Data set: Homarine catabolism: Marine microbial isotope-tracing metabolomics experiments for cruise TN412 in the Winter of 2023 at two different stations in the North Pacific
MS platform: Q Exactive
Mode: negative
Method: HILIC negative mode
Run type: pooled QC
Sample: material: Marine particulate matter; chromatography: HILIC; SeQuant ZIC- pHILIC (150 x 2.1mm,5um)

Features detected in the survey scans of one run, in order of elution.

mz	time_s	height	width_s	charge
102.055	1063	5.2e4	59	-
328.925	1063	4.1e4	43	-
134.915	1063	3.1e4	7	-
61.115	1064	1.7e5	24	-
134.894	1064	1.1e5	17	-
72.008	1064	3.6e4	11	-
235.121	1064	3.3e4	7	-
212.877	1064	3.1e4	8	-
194.906	1064	2.5e5	13	-
61.027	1064	7.6e4	19	-
136.891	1064	4.9e4	8	-
90.009	1064	3.3e4	10	-
118.926	1065	7.8e4	13	-
138.910	1065	4.8e4	17	-
146.024	1065	4.5e4	102	-
99.925	1066	8.9e4	20	-
178.902	1066	5.1e4	11	-
78.918	1066	4.1e4	33	-
114.933	1067	1.4e5	16	-
93.008	1067	3.3e4	7	-
143.915	1068	4.1e4	7	-
120.056	1069	3.8e4	14	-
95.951	1071	3.0e4	11	-
94.029	1072	3.4e4	16	-
82.040	1072	3.4e4	13	-
240.880	1072	2.1e4	10	-
101.060	1073	1.8e5	146	-
166.957	1073	1.0e5	132	-
143.070	1073	2.7e4	7	-
256.236	1074	4.3e4	51	-
135.970	1074	3.1e4	5	-
140.965	1075	4.2e4	46	-
122.035	1075	3.9e4	12	-
330.872	1075	3.0e4	8	-
98.966	1076	4.8e4	26	-
144.975	1076	4.4e4	63	-
260.873	1076	4.0e4	5	-
124.040	1076	2.6e4	31	-
130.040	1078	3.9e4	8	-
310.878	1078	2.5e4	10	-
